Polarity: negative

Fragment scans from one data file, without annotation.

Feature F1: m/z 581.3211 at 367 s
581.3206 [5156]; 504.3099 [553]; 279.2326 [289];
202.0788 [470]; 61.9884 [10000]

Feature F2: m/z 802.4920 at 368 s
802.4921 [10000]; 800.4985 [1285]; 799.4924 [2947]

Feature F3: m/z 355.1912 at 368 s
355.1912 [10000]

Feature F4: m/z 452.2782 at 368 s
452.2782 [8516]; 255.2330 [10000]

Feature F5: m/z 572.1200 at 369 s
509.1245 [10000]; 256.2367 [1607]; 255.2332 [3706];
254.0587 [9509]; 241.0120 [1835]; 152.9960 [2604]

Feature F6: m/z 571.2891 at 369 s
571.2892 [10000]

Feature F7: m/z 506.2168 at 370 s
506.2168 [3669]; 505.2133 [10000]

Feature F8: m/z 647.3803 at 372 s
647.3806 [10000]; 611.4107 [917]; 610.4089 [483];
609.4059 [8545]; 608.4045 [578]; 484.3583 [597];
335.2537 [295]; 328.2061 [671]; 327.2031 [712];
202.0788 [444]; 172.1090 [286]; 88.0404 [429];
71.9322 [468]

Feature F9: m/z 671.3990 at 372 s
671.3904 [10000]; 608.4030 [1403]; 391.2256 [502];
255.2329 [1031]; 202.0788 [1802]; 152.9959 [459]

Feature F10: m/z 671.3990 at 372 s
671.3934 [10000]; 608.4035 [1271]; 391.2268 [399];
255.2324 [629]; 202.0788 [1317]; 152.9953 [240]

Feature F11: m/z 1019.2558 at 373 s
510.1257 [738]; 509.1234 [10000]; 255.0613 [325];
254.0581 [8652]

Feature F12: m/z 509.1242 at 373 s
509.1242 [10000]

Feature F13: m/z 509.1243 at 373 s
509.1244 [5767]; 254.0587 [10000]; 202.0788 [212]

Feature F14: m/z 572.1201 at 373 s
510.1270 [661]; 509.1237 [10000]; 255.0617 [363];
254.0584 [9497]; 202.0788 [720]

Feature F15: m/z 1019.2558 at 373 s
510.1267 [724]; 509.1240 [10000]; 255.0617 [263];
254.0584 [7534]

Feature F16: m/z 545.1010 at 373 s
545.1010 [10000]

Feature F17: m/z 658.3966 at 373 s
658.3983 [10000]

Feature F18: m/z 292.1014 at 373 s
292.1014 [10000]

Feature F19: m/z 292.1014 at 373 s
292.1013 [10000]; 206.9994 [623]; 202.0788 [403]

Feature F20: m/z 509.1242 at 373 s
509.1243 [6084]; 254.0586 [10000]; 202.0788 [536]

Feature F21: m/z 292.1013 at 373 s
292.1013 [10000]; 206.9994 [652]; 202.0788 [339]

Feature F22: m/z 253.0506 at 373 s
253.0507 [10000]

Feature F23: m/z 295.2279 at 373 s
295.2279 [10000]

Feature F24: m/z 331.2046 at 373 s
331.2047 [10000]

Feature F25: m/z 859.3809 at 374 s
790.3120 [1106]; 436.1771 [1772]; 435.1689 [478];
422.1977 [1188]; 367.1064 [1104]; 353.1271 [4475];
202.0788 [621]; 176.0356 [7554]; 175.0279 [10000];
148.0407 [573]; 147.0329 [510]

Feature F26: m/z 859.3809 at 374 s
859.3755 [797]; 790.3149 [1842]; 721.2437 [1205];
436.1776 [2595]; 435.1693 [713]; 422.1983 [825];
367.1057 [1074]; 353.1271 [2477]; 284.0569 [688];
176.0357 [6982]; 175.0280 [10000]

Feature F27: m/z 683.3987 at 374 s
620.4024 [10000]; 596.2167 [8022]; 202.0788 [6255];
175.0275 [6582]

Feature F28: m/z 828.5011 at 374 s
828.5007 [10000]

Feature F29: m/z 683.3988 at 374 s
683.3985 [10000]; 620.4032 [1381]; 509.1239 [858];
254.0585 [590]; 202.0788 [679]; 172.9914 [1672];
75.9341 [510]

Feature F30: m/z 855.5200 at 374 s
855.5199 [1322]; 793.5266 [220]; 792.5239 [1840];
749.5002 [925]; 748.4979 [10000]; 450.2718 [414];
297.2194 [422]; 296.1979 [2045]; 202.0788 [222]

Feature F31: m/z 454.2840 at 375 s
454.2839 [405]; 452.2781 [10000]; 423.1812 [743];
353.1027 [209]; 351.2173 [235]; 311.1688 [472];
296.2313 [259]; 295.2279 [1460]; 253.0506 [345];
227.0773 [1015]; 203.0821 [497]; 202.0788 [2913];
182.0750 [405]; 181.0717 [6387]; 179.0561 [402];
161.0455 [349]; 145.9630 [551]; 120.0316 [232];
118.0510 [987]; 115.0038 [243]; 101.0244 [493];
89.0244 [215]

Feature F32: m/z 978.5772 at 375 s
978.5773 [10000]

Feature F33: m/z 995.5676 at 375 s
995.5673 [10000]

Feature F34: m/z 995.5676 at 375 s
995.5665 [10000]; 933.5746 [806]; 932.5706 [6182];
902.5597 [600]; 889.5448 [358]; 888.5444 [2837];
870.5333 [852]; 859.5361 [1061]; 858.5340 [8369];
560.3083 [2771]; 327.2399 [687]; 306.1093 [1558];
297.2180 [305]; 270.2185 [297]; 249.0877 [497];
202.0788 [259]

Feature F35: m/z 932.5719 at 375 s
932.5718 [10000]

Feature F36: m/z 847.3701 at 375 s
847.3702 [10000]

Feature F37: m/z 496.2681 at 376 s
496.2682 [10000]

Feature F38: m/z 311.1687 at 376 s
311.1690 [10000]; 202.0788 [421]

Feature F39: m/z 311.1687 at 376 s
311.1687 [10000]

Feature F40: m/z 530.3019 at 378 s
530.3019 [10000]
